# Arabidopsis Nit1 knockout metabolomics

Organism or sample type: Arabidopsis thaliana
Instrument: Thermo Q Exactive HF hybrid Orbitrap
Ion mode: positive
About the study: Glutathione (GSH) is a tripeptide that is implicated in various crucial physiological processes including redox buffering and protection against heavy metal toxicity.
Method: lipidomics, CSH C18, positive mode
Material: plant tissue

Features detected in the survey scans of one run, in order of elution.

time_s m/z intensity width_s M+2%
500 217.1953 4.0e6 4 -
500 327.3051 3.8e6 5 -
500 381.3520 3.6e6 5 -
500 191.1796 3.2e6 4 -
500 203.1797 3.1e6 5 -
500 189.1640 2.9e6 5 -
500 179.4203 2.8e6 5 -
500 205.1954 2.6e6 5 -
500 259.2424 2.6e6 4 -
500 231.2110 2.4e6 5 -
500 463.4306 2.3e6 5 -
500 395.3679 2.2e6 5 -
500 749.6232 2.1e6 5 -
500 163.1483 2.0e6 4 -
500 273.2581 1.9e6 4 -
500 599.5557 1.9e6 5 -
500 245.2268 1.7e6 5 -
500 743.6823 1.7e6 5 -
500 285.2581 1.6e6 5 -
500 421.3832 1.5e6 5 -
500 135.1170 1.5e6 4 -
500 156.1134 1.4e6 253 -
500 353.3208 1.3e6 5 -
500 313.2893 1.2e6 5 -
500 461.4150 1.2e6 4 -
500 339.3052 1.1e6 4 -
500 137.1327 1.0e6 4 -
500 219.2111 9.6e5 3 -
500 161.1327 9.5e5 3 -
500 175.1484 9.2e5 3 -
500 147.1170 9.1e5 5 -
500 393.3523 8.8e5 3 -
500 693.8097 8.5e5 3 -
500 435.3990 8.2e5 3 -
500 717.0163 7.9e5 5 -
500 422.3870 7.4e5 4 -
500 170.4054 7.0e5 5 -
500 243.2112 6.7e5 4 -
500 274.2614 6.5e5 3 -
500 123.1170 6.2e5 3 -
500 557.5081 6.1e5 3 -
500 286.2615 5.4e5 4 -
500 587.5561 5.4e5 4 -
500 503.4619 5.4e5 3 -
500 121.1013 5.2e5 3 -
500 131.0856 5.2e5 3 -
500 529.4773 5.2e5 3 -
500 145.1014 5.1e5 4 -
500 261.2579 4.8e5 4 -
500 325.2894 1.1e6 5 -
500 449.4148 1.0e6 5 -
500 491.4618 9.5e5 4 -
500 475.4306 9.1e5 5 -
500 299.2738 8.4e5 5 -
500 304.2134 7.7e5 4 -
500 423.3992 6.2e5 6 -
500 716.3119 6.1e5 5 -
500 543.4937 5.8e5 4 -
501 573.5395 4.9e5 3 -
501 863.6743 1.5e6 6 33
502 676.6043 4.2e6 4 15
502 850.6185 4.1e6 4 26
502 779.5850 9.6e5 4 -
502 209.0811 8.8e5 2 -
502 780.5891 7.9e5 3 -
502 681.5639 7.1e5 3 -
502 180.4034 6.2e5 3 -
502 784.5495 5.6e5 2 -
502 737.6006 3.6e6 3 17
502 803.7110 1.8e6 2 -
502 868.0370 9.4e5 3 -
502 798.7557 8.2e5 4 -
502 817.6126 7.1e5 2 -
502 233.1125 6.1e5 4 -
503 698.5889 1.3e6 5 -
503 813.6603 1.3e6 5 -
503 141.0006 4.2e6 26 -
504 214.1012 1.0e6 6 -
504 380.2800 6.7e5 4 -
505 1050.3576 1.5e6 4 87
505 245.0654 3.1e6 3 -
505 245.3154 3.0e6 3 -
505 245.5650 2.9e6 3 -
505 1007.2902 2.7e6 3 85
505 1031.2901 2.7e6 3 98
505 981.3268 2.4e6 4 -
505 981.3722 2.1e6 3 -
505 245.0736 1.9e6 3 -
505 245.3236 1.9e6 3 -
505 245.5731 1.8e6 3 -
505 245.8148 1.7e6 3 -
505 966.2558 1.3e6 3 48
505 965.2548 1.2e6 3 -
505 245.8230 1.1e6 3 -
505 680.6219 5.2e5 2 -
505 1024.8036 1.3e6 4 -
505 302.1449 1.2e6 11 -
505 209.0811 1.0e6 5 -
505 1029.7585 9.3e5 3 -
505 679.6184 6.8e5 3 -
505 317.1154 5.7e5 3 -
506 413.2668 1.9e6 11 -
506 226.9517 6.8e5 11 -
506 742.6870 5.5e5 4 -
506 214.0743 6.4e5 25 -
507 715.6595 5.1e6 4 -
507 941.6529 3.9e6 3 24
507 697.6299 1.6e6 4 -
507 719.6112 1.6e6 3 -
507 658.6142 1.0e6 4 -
507 869.6657 6.9e5 3 -
507 414.2703 6.1e5 11 -
507 216.9231 5.0e5 11 -
508 638.5885 5.0e5 5 -
509 696.6878 1.5e6 4 13
509 216.1545 7.6e5 4 -
509 951.7380 6.2e5 4 37
509 902.5895 5.5e5 4 34
509 746.6824 7.4e5 5 -
510 214.1018 1.2e6 11 -
510 660.6303 9.0e5 4 -
511 708.6881 5.1e5 6 -
511 895.6799 5.4e6 3 20
511 795.6301 5.3e6 4 18
511 840.6886 1.5e6 4 -
511 911.6542 6.4e5 3 -
511 839.6689 6.2e5 4 -
511 882.7360 6.1e5 4 25
511 197.0810 6.0e5 4 -
511 919.7591 5.3e5 5 -
513 918.7557 9.7e5 5 -
513 800.7290 6.9e5 5 22
513 240.2689 2.8e6 4 -
513 666.5832 2.1e6 4 12
514 718.6875 1.9e6 3 11
514 350.2548 7.6e5 24 -
514 597.4889 2.4e6 4 -
514 599.5046 2.4e6 4 10
514 836.7292 9.2e5 3 20
514 522.5620 6.3e5 4 -
514 129.1024 5.8e5 43 -
514 870.6956 5.1e5 4 -
515 747.6084 5.9e5 11 -
516 766.6513 3.5e6 7 -
516 710.6461 1.8e6 4 -
516 749.6232 6.8e5 7 -
516 1010.8551 5.5e5 16 -
516 748.6129 5.1e5 7 -
517 163.1331 1.8e6 5 -
518 715.6016 7.0e5 4 -
518 397.3836 1.4e6 6 -
518 395.3677 8.7e5 6 -
518 626.5882 5.9e5 4 -
520 716.6719 4.5e6 4 -
520 675.5903 1.3e6 4 -
520 712.6605 6.6e5 5 -
520 851.6741 6.2e5 4 24
520 846.7198 5.7e5 5 28
520 926.7588 5.7e5 4 -
520 671.6394 5.4e5 4 -
520 132.1385 4.9e5 20 -
520 214.0804 1.6e6 29 -
520 1041.2836 7.0e5 4 53
520 635.5983 6.9e5 4 -
520 792.6118 6.7e5 4 21
520 1040.2838 6.2e5 4 -
520 141.0006 3.7e6 4 -
520 979.7588 5.8e5 5 -
521 670.6356 1.1e6 4 -
521 1017.8492 1.2e6 4 -
521 214.1013 1.1e6 7 -
521 718.6828 8.1e5 7 -
521 739.6017 6.7e5 4 20
521 421.3835 5.8e5 4 -
521 878.7256 5.1e5 3 18
522 191.1070 1.0e6 4 -
522 439.3942 8.0e5 3 -
522 151.0756 6.1e5 4 -
523 750.6312 1.9e6 3 -
523 789.5954 1.6e6 3 22
523 1016.8472 1.5e6 4 -
523 772.6141 1.3e6 5 -
523 921.3138 1.4e6 4 44
523 920.3127 1.4e6 4 -
523 749.6238 6.8e5 4 -
523 214.1057 6.2e5 7 -
523 214.1020 1.2e6 7 -
525 150.0269 3.2e6 7 -
525 191.0706 1.2e6 7 -
525 675.5857 9.7e5 3 -
525 704.6355 9.3e5 3 -
525 367.3364 6.4e5 4 -
525 880.6285 6.4e5 4 23
525 295.2274 5.4e5 6 -
525 840.6134 5.0e5 3 -
526 619.6187 5.1e6 3 13
526 636.6454 1.6e6 4 13
526 409.3835 8.6e5 5 -
526 862.6184 6.6e5 4 38
526 149.0190 6.4e5 5 -
